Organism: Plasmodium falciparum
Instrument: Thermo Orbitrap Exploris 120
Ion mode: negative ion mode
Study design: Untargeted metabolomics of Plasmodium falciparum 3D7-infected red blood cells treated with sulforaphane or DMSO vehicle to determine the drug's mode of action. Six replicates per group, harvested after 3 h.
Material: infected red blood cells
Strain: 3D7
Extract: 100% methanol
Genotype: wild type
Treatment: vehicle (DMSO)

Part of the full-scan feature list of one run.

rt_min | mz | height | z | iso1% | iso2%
10.72 | 121.029 | 3.7e5 | - | - | -
10.72 | 173.045 | 3.4e5 | 1 | 11 | -
10.72 | 369.121 | 2.2e5 | 1 | 18 | -
10.72 | 363.023 | 1.6e5 | - | - | -
10.72 | 653.184 | 1.4e5 | - | - | -
10.72 | 195.045 | 1.3e5 | - | - | -
10.72 | 245.089 | 9.8e4 | - | - | -
10.72 | 132.868 | 8.2e4 | - | - | -
10.74 | 647.388 | 1.9e5 | - | - | -
10.74 | 285.045 | 1.3e5 | - | - | -
10.74 | 428.179 | 1.2e5 | - | - | -
10.74 | 346.114 | 8.7e4 | - | - | -
10.74 | 336.168 | 8.1e4 | - | - | -
10.74 | 221.052 | 7.9e4 | - | - | -
10.74 | 243.046 | 7.7e4 | - | - | -
10.74 | 419.204 | 7.4e4 | - | - | -
10.74 | 617.376 | 7.3e4 | - | - | -
10.74 | 309.109 | 7.3e4 | - | - | -
10.75 | 203.054 | 3.6e5 | - | - | -
10.75 | 257.078 | 1.1e5 | - | - | -
10.75 | 340.126 | 1.1e5 | - | - | -
10.75 | 448.230 | 1.1e5 | - | - | -
10.75 | 844.182 | 9.1e4 | - | - | -
10.75 | 181.066 | 9.0e4 | - | - | -
10.75 | 778.190 | 6.7e4 | - | - | -
10.77 | 218.067 | 4.7e5 | 1 | 7 | -
10.77 | 244.067 | 4.1e5 | - | - | -
10.77 | 392.160 | 2.2e5 | 1 | 19 | -
10.77 | 377.130 | 2.0e5 | - | - | -
10.77 | 563.180 | 1.3e5 | - | - | -
10.77 | 363.151 | 1.2e5 | - | - | -
10.77 | 347.119 | 1.1e5 | - | - | -
10.77 | 438.174 | 1.1e5 | - | - | -
10.77 | 279.049 | 1.0e5 | - | - | -
10.77 | 559.237 | 6.9e4 | - | - | -
10.77 | 93.020 | 6.8e4 | - | - | -
10.77 | 410.123 | 6.6e4 | - | - | -
10.77 | 135.971 | 6.4e4 | - | - | -
10.79 | 517.164 | 3.8e5 | 1 | 19 | -
10.79 | 510.138 | 2.1e5 | 1 | 24 | -
10.79 | 329.062 | 1.4e5 | - | - | -
10.79 | 539.146 | 1.3e5 | - | - | -
10.79 | 350.040 | 1.2e5 | - | - | -
10.79 | 91.030 | 1.2e5 | - | - | -
10.79 | 201.040 | 1.1e5 | - | - | -
10.79 | 207.068 | 7.8e4 | - | - | -
10.79 | 648.391 | 7.0e4 | - | - | -
10.80 | 355.105 | 5.1e5 | - | - | -
10.80 | 487.295 | 4.8e5 | 1 | 28 | -
10.80 | 384.119 | 4.1e5 | - | - | -
10.80 | 289.068 | 2.3e5 | - | - | -
10.80 | 510.125 | 1.4e5 | - | - | -
10.80 | 354.109 | 1.2e5 | - | - | -
10.80 | 495.184 | 1.2e5 | - | - | -
10.80 | 969.186 | 1.2e5 | - | - | -
10.80 | 362.121 | 9.1e4 | - | - | -
10.80 | 303.103 | 6.8e4 | - | - | -
10.82 | 163.061 | 2.4e5 | - | - | -
10.82 | 209.067 | 7.7e4 | - | - | -
10.82 | 245.043 | 6.7e4 | - | - | -
10.83 | 170.997 | 2.7e5 | - | - | -
10.83 | 984.581 | 1.4e5 | 1 | 55 | -
10.83 | 265.148 | 1.2e5 | - | - | -
10.83 | 139.007 | 1.1e5 | - | - | -
10.83 | 306.098 | 9.4e4 | - | - | -
10.83 | 496.141 | 9.1e4 | - | - | -
10.83 | 556.139 | 9.0e4 | - | - | -
10.83 | 272.023 | 7.2e4 | - | - | -
10.85 | 302.099 | 4.8e5 | - | - | -
10.85 | 321.087 | 4.0e5 | 1 | 12 | -
10.85 | 824.249 | 2.4e5 | 1 | 37 | -
10.85 | 758.413 | 1.2e5 | 1 | 61 | -
10.85 | 251.071 | 1.1e5 | - | - | -
10.85 | 651.117 | 9.2e4 | - | - | -
10.85 | 657.110 | 8.8e4 | - | - | -
10.85 | 943.229 | 8.7e4 | - | - | -
10.85 | 846.231 | 7.4e4 | - | - | -
10.85 | 404.044 | 7.3e4 | - | - | -
10.85 | 415.231 | 7.0e4 | - | - | -
10.85 | 330.055 | 6.8e4 | - | - | -
10.85 | 636.132 | 6.3e4 | - | - | -
10.86 | 306.064 | 5.1e5 | - | - | -
10.86 | 306.095 | 1.2e5 | - | - | -
10.86 | 181.076 | 8.6e4 | - | - | -
10.88 | 307.075 | 6.4e5 | - | - | -
10.88 | 666.072 | 4.7e5 | - | - | -
10.88 | 598.284 | 2.6e5 | 1 | 33 | -
10.88 | 278.188 | 2.3e5 | - | - | -
10.88 | 354.061 | 2.3e5 | - | - | -
10.88 | 263.994 | 1.6e5 | - | - | -
10.88 | 496.241 | 1.5e5 | - | - | -
10.88 | 795.434 | 1.2e5 | - | - | -
10.88 | 248.023 | 1.1e5 | - | - | -
10.88 | 403.060 | 8.0e4 | - | - | -
10.88 | 93.020 | 7.6e4 | - | - | -
10.89 | 920.245 | 4.3e5 | 1 | 40 | 15
10.89 | 584.268 | 3.9e5 | - | - | -
10.89 | 942.228 | 2.6e5 | - | - | -
10.89 | 288.066 | 2.2e5 | - | - | -
10.89 | 259.057 | 2.0e5 | - | - | -
10.89 | 404.053 | 1.4e5 | - | - | -
10.89 | 612.300 | 1.4e5 | - | - | -
10.89 | 274.104 | 9.0e4 | - | - | -
10.89 | 215.056 | 8.7e4 | - | - | -
10.89 | 964.207 | 7.7e4 | - | - | -
10.89 | 558.154 | 7.6e4 | - | - | -
10.91 | 152.535 | 5.7e5 | 2 | 12 | -
10.91 | 611.145 | 2.8e5 | 1 | 24 | -
10.91 | 325.991 | 2.2e5 | - | - | -
10.91 | 338.066 | 2.0e5 | - | - | -
10.91 | 635.130 | 1.7e5 | - | - | -
10.91 | 402.199 | 1.7e5 | - | - | -
10.91 | 657.126 | 1.1e5 | - | - | -
10.91 | 254.078 | 9.9e4 | - | - | -
10.91 | 309.039 | 7.9e4 | - | - | -
10.91 | 344.023 | 7.8e4 | - | - | -
10.91 | 76.520 | 7.6e4 | - | - | -
10.91 | 647.243 | 6.6e4 | - | - | -
10.91 | 362.103 | 6.4e4 | - | - | -
10.92 | 304.061 | 4.4e5 | 1 | 12 | -
10.92 | 401.016 | 9.7e4 | - | - | -
10.92 | 96.977 | 9.4e4 | - | - | -
10.92 | 306.101 | 8.9e4 | - | - | -
10.92 | 187.072 | 8.2e4 | - | - | -
10.94 | 306.091 | 2.0e5 | - | - | -
10.94 | 328.046 | 1.3e5 | - | - | -
10.94 | 261.062 | 1.1e5 | - | - | -
10.94 | 518.159 | 9.6e4 | - | - | -
10.94 | 348.105 | 8.8e4 | - | - | -
10.94 | 428.146 | 8.7e4 | - | - | -
10.94 | 628.172 | 8.0e4 | - | - | -
10.94 | 262.086 | 6.7e4 | - | - | -
10.94 | 683.399 | 6.3e4 | - | - | -
10.95 | 593.163 | 2.2e5 | - | - | -
10.95 | 428.215 | 2.1e5 | - | - | -
10.95 | 571.237 | 1.5e5 | - | - | -
10.95 | 261.080 | 1.2e5 | - | - | -
10.95 | 585.272 | 1.1e5 | - | - | -
10.95 | 337.044 | 9.6e4 | - | - | -
10.95 | 344.032 | 9.0e4 | - | - | -
10.95 | 468.129 | 6.6e4 | - | - | -
10.97 | 306.067 | 4.3e5 | - | - | -
10.97 | 406.002 | 3.5e5 | - | - | -
10.97 | 194.906 | 3.1e5 | - | - | -
10.97 | 429.142 | 2.6e5 | 1 | 23 | -
10.97 | 423.152 | 1.9e5 | 1 | 22 | -
10.97 | 568.157 | 1.7e5 | - | - | -
10.97 | 713.410 | 1.2e5 | 1 | 58 | -
10.97 | 302.045 | 6.6e4 | - | - | -
10.98 | 796.227 | 7.0e5 | 1 | 33 | 9
10.98 | 166.054 | 5.0e5 | 1 | 9 | 8
10.98 | 569.265 | 4.5e5 | - | - | -
10.98 | 243.062 | 4.3e5 | - | - | -
10.98 | 382.102 | 2.6e5 | - | - | -
10.98 | 211.076 | 1.6e5 | - | - | -
10.98 | 248.078 | 1.5e5 | - | - | -
10.98 | 328.125 | 6.5e4 | - | - | -
11.00 | 511.125 | 2.3e5 | 1 | 17 | -
11.00 | 818.210 | 1.3e5 | 1 | 54 | -
11.00 | 312.130 | 7.2e4 | - | - | -
11.01 | 130.051 | 7.2e5 | 1 | 5 | -
11.01 | 979.293 | 2.0e5 | 1 | 34 | -
11.01 | 598.381 | 1.1e5 | - | - | -
11.01 | 262.070 | 7.8e4 | - | - | -
11.01 | 93.021 | 7.5e4 | - | - | -
11.03 | 300.130 | 1.7e5 | - | - | -
11.03 | 261.064 | 1.5e5 | - | - | -
11.03 | 698.399 | 1.1e5 | - | - | -
11.03 | 694.191 | 9.5e4 | - | - | -
11.03 | 349.120 | 7.3e4 | - | - | -
11.03 | 131.046 | 7.2e4 | - | - | -
11.04 | 304.115 | 6.3e5 | - | - | -
11.04 | 369.121 | 2.3e5 | - | - | -
11.04 | 672.209 | 2.2e5 | 1 | 28 | -
11.04 | 855.275 | 1.7e5 | 1 | 33 | -
11.04 | 313.117 | 7.5e4 | - | - | -
11.04 | 803.279 | 6.5e4 | - | - | -
11.04 | 449.107 | 6.3e4 | - | - | -
11.06 | 250.093 | 1.6e5 | - | - | -
11.06 | 301.117 | 7.8e4 | - | - | -
11.06 | 620.212 | 6.4e4 | - | - | -
11.07 | 298.114 | 3.0e5 | - | - | -
11.07 | 313.128 | 2.7e5 | - | - | -
11.07 | 310.114 | 1.1e5 | - | - | -
11.07 | 679.262 | 1.0e5 | - | - | -
11.07 | 731.257 | 9.4e4 | - | - | -
11.07 | 496.194 | 8.1e4 | - | - | -
11.07 | 228.064 | 8.0e4 | - | - | -
11.07 | 587.202 | 7.1e4 | - | - | -
11.07 | 737.244 | 6.5e4 | - | - | -
11.07 | 585.204 | 6.3e4 | - | - | -
11.09 | 280.036 | 5.0e5 | - | - | -
11.09 | 548.191 | 3.7e5 | 1 | 17 | -
11.09 | 136.863 | 2.2e5 | - | - | -
11.09 | 122.985 | 2.1e5 | - | - | -
11.09 | 728.255 | 1.6e5 | - | - | -
11.09 | 365.125 | 1.0e5 | - | - | -
11.09 | 95.962 | 9.4e4 | - | - | -
11.09 | 242.080 | 8.0e4 | - | - | -
11.09 | 469.145 | 7.0e4 | - | - | -
11.09 | 725.252 | 6.7e4 | - | - | -
11.10 | 427.126 | 4.7e5 | 1 | 15 | -
11.10 | 314.136 | 1.6e5 | - | - | -
11.10 | 426.130 | 7.7e4 | - | - | -
11.12 | 200.056 | 1.6e5 | - | - | -
11.12 | 225.065 | 1.2e5 | - | - | -
11.12 | 487.336 | 1.1e5 | - | - | -
11.12 | 153.869 | 1.0e5 | - | - | -
11.12 | 294.051 | 9.0e4 | - | - | -
11.12 | 152.012 | 7.3e4 | - | - | -
11.13 | 130.062 | 5.0e5 | - | - | -
11.13 | 401.101 | 4.1e5 | 1 | 10 | 38
11.13 | 110.985 | 4.1e5 | - | - | -
11.13 | 584.168 | 3.6e5 | 1 | 20 | 33
11.13 | 430.160 | 3.5e5 | - | - | -
11.13 | 532.171 | 2.2e5 | - | - | -
11.13 | 764.231 | 1.6e5 | - | - | -
11.13 | 184.061 | 1.4e5 | - | - | -
11.13 | 620.144 | 1.2e5 | - | - | -
11.13 | 715.237 | 1.2e5 | - | - | -
11.13 | 613.226 | 8.2e4 | - | - | -
11.13 | 708.185 | 7.1e4 | - | - | -
11.13 | 473.239 | 6.4e4 | - | - | -
11.15 | 193.815 | 6.8e5 | - | - | -
11.15 | 137.892 | 2.3e5 | - | - | -
11.15 | 196.811 | 2.2e5 | - | - | -
11.15 | 587.231 | 2.1e5 | - | - | -
11.15 | 767.234 | 1.2e5 | - | - | -
11.15 | 183.062 | 1.2e5 | - | - | -
11.15 | 492.312 | 7.8e4 | - | - | -
11.15 | 276.057 | 7.2e4 | - | - | -
11.15 | 334.126 | 6.3e4 | - | - | -
11.15 | 692.242 | 6.3e4 | - | - | -
11.16 | 306.050 | 1.1e5 | - | - | -
11.16 | 534.168 | 8.1e4 | - | - | -
11.16 | 914.287 | 7.4e4 | - | - | -
11.16 | 487.347 | 6.7e4 | - | - | -
11.16 | 138.860 | 6.5e4 | - | - | -
11.18 | 366.109 | 3.5e5 | - | - | -
11.18 | 487.328 | 2.9e5 | - | - | -
11.18 | 487.324 | 2.1e5 | - | - | -
11.18 | 581.165 | 1.9e5 | - | - | -
11.18 | 695.244 | 1.4e5 | - | - | -
11.18 | 679.224 | 1.4e5 | - | - | -
11.18 | 384.104 | 1.3e5 | - | - | -
11.18 | 622.141 | 8.0e4 | - | - | -
11.18 | 769.231 | 7.2e4 | - | - | -
11.19 | 171.832 | 3.3e5 | - | - | -
11.19 | 321.130 | 2.6e5 | - | - | -
11.19 | 731.221 | 2.0e5 | 1 | 33 | -
11.19 | 398.099 | 1.2e5 | - | - | -
11.19 | 431.163 | 8.2e4 | - | - | -
11.19 | 96.972 | 8.1e4 | - | - | -
11.19 | 688.188 | 7.4e4 | - | - | -
11.19 | 434.111 | 7.1e4 | - | - | -
11.19 | 353.090 | 6.8e4 | - | - | -
11.21 | 548.155 | 4.4e5 | - | - | -
11.21 | 550.152 | 1.5e5 | - | - | -
11.21 | 291.049 | 1.2e5 | - | - | -
11.21 | 229.083 | 9.0e4 | - | - | -
11.22 | 326.109 | 5.6e5 | - | - | -
11.22 | 225.062 | 5.2e5 | - | - | -
11.22 | 215.042 | 1.4e5 | - | - | -
11.22 | 387.071 | 1.2e5 | - | - | -
11.22 | 616.198 | 1.1e5 | - | - | -
11.22 | 413.215 | 1.0e5 | - | - | -
11.22 | 489.280 | 1.0e5 | - | - | -
11.24 | 154.062 | 6.9e5 | - | - | -
11.24 | 146.042 | 4.3e5 | - | - | -
11.24 | 246.058 | 3.9e5 | - | - | -
11.24 | 215.026 | 3.2e5 | - | - | -
11.24 | 136.863 | 3.1e5 | - | - | -
11.24 | 487.282 | 2.9e5 | - | - | -
11.24 | 365.089 | 1.3e5 | - | - | -
11.24 | 274.141 | 1.3e5 | - | - | -
11.24 | 217.024 | 1.2e5 | - | - | -
11.24 | 175.061 | 1.2e5 | - | - | -
11.24 | 93.020 | 9.6e4 | - | - | -
11.24 | 842.298 | 9.3e4 | - | - | -
11.24 | 643.248 | 8.7e4 | - | - | -
11.24 | 242.052 | 7.6e4 | - | - | -
11.24 | 248.046 | 6.8e4 | - | - | -
11.25 | 167.837 | 6.3e5 | - | - | -
11.25 | 215.027 | 3.6e5 | - | - | -
11.25 | 598.381 | 3.5e5 | 1 | 30 | -
11.25 | 659.231 | 3.2e5 | 1 | 24 | -
11.25 | 308.099 | 1.2e5 | - | - | -
11.25 | 570.137 | 9.4e4 | - | - | -
11.25 | 154.933 | 7.6e4 | - | - | -
11.25 | 112.052 | 6.8e4 | - | - | -
11.25 | 199.061 | 6.8e4 | - | - | -
11.27 | 215.039 | 3.3e5 | - | - | -
11.27 | 487.287 | 3.1e5 | - | - | -
11.27 | 386.130 | 2.3e5 | - | - | -
11.27 | 219.034 | 2.2e5 | - | - | -
11.27 | 436.230 | 1.0e5 | - | - | -
11.27 | 792.154 | 7.1e4 | - | - | -
11.28 | 417.180 | 1.8e5 | - | - | -
11.28 | 206.002 | 1.5e5 | - | - | -
11.28 | 498.147 | 1.3e5 | - | - | -
11.28 | 186.041 | 1.2e5 | - | - | -
11.28 | 498.135 | 1.1e5 | - | - | -
11.28 | 135.030 | 1.0e5 | - | - | -
11.28 | 195.057 | 9.5e4 | - | - | -
11.28 | 283.105 | 8.4e4 | - | - | -
11.28 | 558.065 | 8.1e4 | - | - | -
11.28 | 332.153 | 7.6e4 | - | - | -
11.28 | 231.087 | 7.0e4 | - | - | -
11.30 | 148.050 | 3.9e5 | - | - | -
11.30 | 205.072 | 2.0e5 | - | - | -
11.30 | 476.165 | 2.0e5 | - | - | -
11.30 | 168.030 | 1.2e5 | - | - | -
11.30 | 217.023 | 1.1e5 | - | - | -
11.30 | 305.119 | 1.1e5 | - | - | -
11.30 | 283.030 | 1.1e5 | - | - | -
11.30 | 817.220 | 9.6e4 | - | - | -
11.30 | 233.067 | 8.8e4 | - | - | -
11.31 | 315.081 | 7.2e5 | 1 | 17 | -
11.31 | 146.042 | 4.1e5 | - | - | -
11.31 | 146.049 | 4.1e5 | - | - | -
11.31 | 272.089 | 3.7e5 | - | - | -
11.31 | 236.105 | 2.9e5 | - | - | -
11.31 | 197.055 | 2.0e5 | - | - | -
11.31 | 524.081 | 1.8e5 | - | - | -
11.31 | 315.069 | 1.7e5 | - | - | -
11.31 | 146.052 | 1.6e5 | - | - | -
11.31 | 146.051 | 1.6e5 | - | - | -
11.31 | 264.138 | 1.5e5 | - | - | -
11.31 | 298.247 | 1.3e5 | - | - | -
11.31 | 97.973 | 1.2e5 | - | - | -
11.31 | 139.007 | 1.1e5 | - | - | -
11.31 | 93.021 | 9.3e4 | - | - | -
11.31 | 195.045 | 7.9e4 | - | - | -
11.31 | 203.992 | 7.1e4 | - | - | -
11.31 | 321.004 | 6.8e4 | - | - | -
11.31 | 871.571 | 6.5e4 | - | - | -
11.33 | 265.083 | 5.8e5 | 1 | 17 | -
11.33 | 417.163 | 4.7e5 | 1 | 17 | -
11.33 | 242.151 | 4.7e5 | - | - | -
11.33 | 331.150 | 3.8e5 | - | - | -
11.33 | 824.551 | 2.6e5 | 1 | 47 | -
11.33 | 634.154 | 2.4e5 | - | - | -
11.33 | 433.132 | 2.2e5 | - | - | -
11.33 | 203.056 | 2.1e5 | - | - | -
11.33 | 245.043 | 1.9e5 | - | - | -
11.33 | 293.099 | 1.9e5 | - | - | -
11.33 | 272.054 | 1.8e5 | - | - | -
11.33 | 357.134 | 1.2e5 | - | - | -
11.33 | 215.044 | 1.2e5 | - | - | -
11.33 | 609.088 | 1.2e5 | - | - | -
11.33 | 189.077 | 1.1e5 | - | - | -
11.33 | 148.053 | 1.0e5 | - | - | -
11.33 | 331.046 | 8.6e4 | - | - | -
11.33 | 595.058 | 8.4e4 | - | - | -
11.35 | 354.072 | 2.9e5 | - | - | -
11.35 | 147.043 | 1.9e5 | - | - | -
11.35 | 319.007 | 1.4e5 | - | - | -
11.35 | 273.038 | 1.4e5 | - | - | -
11.35 | 246.978 | 1.3e5 | - | - | -
11.35 | 424.237 | 1.1e5 | - | - | -
11.35 | 473.084 | 1.1e5 | - | - | -
11.35 | 337.063 | 1.0e5 | - | - | -
11.35 | 327.181 | 9.6e4 | - | - | -
11.35 | 146.053 | 9.1e4 | - | - | -
11.35 | 468.128 | 8.5e4 | - | - | -
11.35 | 152.002 | 8.4e4 | - | - | -
11.35 | 79.609 | 7.7e4 | - | - | -
11.35 | 645.402 | 6.5e4 | - | - | -
11.36 | 423.208 | 5.3e5 | 1 | 27 | -
11.36 | 525.074 | 3.9e5 | - | - | -
11.36 | 147.030 | 2.9e5 | - | - | -
11.36 | 501.126 | 2.3e5 | - | - | -
11.36 | 370.235 | 1.4e5 | - | - | -
11.36 | 328.169 | 1.4e5 | - | - | -
11.36 | 188.068 | 1.3e5 | - | - | -
11.36 | 265.148 | 1.3e5 | - | - | -
11.36 | 196.065 | 1.1e5 | - | - | -
11.36 | 227.093 | 9.2e4 | - | - | -
11.36 | 940.646 | 8.3e4 | - | - | -
11.36 | 323.054 | 6.4e4 | - | - | -
11.36 | 188.072 | 6.4e4 | - | - | -
11.38 | 204.004 | 4.7e5 | - | - | -
11.38 | 193.065 | 4.3e5 | - | - | -
11.38 | 132.900 | 4.2e5 | - | - | -
11.38 | 174.041 | 4.1e5 | - | - | -
11.38 | 340.041 | 3.8e5 | - | - | -
11.38 | 191.056 | 3.4e5 | - | - | -
11.38 | 611.403 | 2.5e5 | 1 | 40 | -
11.38 | 137.892 | 2.4e5 | - | - | -
11.38 | 288.084 | 2.2e5 | - | - | -
11.38 | 375.081 | 1.7e5 | - | - | -
11.38 | 239.077 | 1.7e5 | - | - | -
11.38 | 163.840 | 1.4e5 | - | - | -
11.38 | 437.224 | 1.4e5 | - | - | -
11.38 | 197.093 | 1.3e5 | - | - | -
11.38 | 276.057 | 1.2e5 | - | - | -
11.38 | 367.065 | 1.1e5 | - | - | -
11.38 | 145.014 | 9.7e4 | - | - | -
11.38 | 230.973 | 9.3e4 | - | - | -
11.38 | 207.051 | 9.1e4 | - | - | -
